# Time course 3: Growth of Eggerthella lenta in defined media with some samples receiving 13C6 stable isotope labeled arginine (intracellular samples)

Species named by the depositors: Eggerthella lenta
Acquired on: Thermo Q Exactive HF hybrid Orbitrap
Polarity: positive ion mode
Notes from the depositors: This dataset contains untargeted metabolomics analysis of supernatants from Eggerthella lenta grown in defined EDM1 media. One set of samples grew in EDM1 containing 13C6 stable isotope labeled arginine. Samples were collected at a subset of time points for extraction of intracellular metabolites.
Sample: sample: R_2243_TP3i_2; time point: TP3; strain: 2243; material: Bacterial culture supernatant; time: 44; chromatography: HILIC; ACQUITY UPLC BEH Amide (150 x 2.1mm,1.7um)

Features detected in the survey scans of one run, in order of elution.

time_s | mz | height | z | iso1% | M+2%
310 | 154.9904 | 2.4e5 | - | - | -
310 | 97.5144 | 1.6e5 | - | - | -
310 | 99.0138 | 1.2e5 | - | - | -
310 | 128.0708 | 1.1e5 | - | - | -
310 | 197.1683 | 8.5e4 | - | - | -
310 | 606.3699 | 6.0e4 | - | - | -
310 | 196.1869 | 5.5e4 | - | - | -
310 | 94.0653 | 4.9e4 | - | - | -
310 | 214.2041 | 4.6e4 | - | - | -
310 | 394.3526 | 4.6e4 | - | - | -
310 | 135.1018 | 4.6e4 | - | - | -
310 | 230.2476 | 4.3e4 | - | - | -
310 | 331.9163 | 3.8e4 | - | - | -
310 | 109.0225 | 8.8e4 | - | - | -
310 | 196.1515 | 7.7e4 | - | - | -
310 | 628.3829 | 5.8e4 | - | - | -
310 | 182.9991 | 5.6e4 | - | - | -
310 | 178.0355 | 5.1e4 | - | - | -
311 | 198.1957 | 8.1e4 | - | - | -
311 | 193.1697 | 4.0e4 | - | - | -
312 | 214.9774 | 8.6e4 | - | - | -
312 | 86.0731 | 7.5e4 | - | - | -
312 | 159.0267 | 5.3e4 | - | - | -
312 | 214.0740 | 5.5e5 | - | - | -
312 | 120.1035 | 2.2e5 | - | - | -
312 | 142.0040 | 1.8e5 | - | - | -
312 | 214.0605 | 1.2e5 | - | - | -
312 | 214.1224 | 1.0e5 | - | - | -
312 | 196.1181 | 6.9e4 | - | - | -
312 | 68.0496 | 6.3e4 | - | - | -
312 | 195.1232 | 5.8e4 | - | - | -
312 | 672.4100 | 5.8e4 | - | - | -
312 | 650.3969 | 5.3e4 | - | - | -
312 | 97.0398 | 5.0e4 | - | - | -
312 | 176.1438 | 3.8e4 | - | - | -
312 | 196.1449 | 3.7e4 | - | - | -
313 | 124.0758 | 4.7e4 | - | - | -
314 | 99.0918 | 1.4e5 | - | - | -
314 | 101.0962 | 6.4e4 | - | - | -
314 | 214.0320 | 3.5e5 | - | - | -
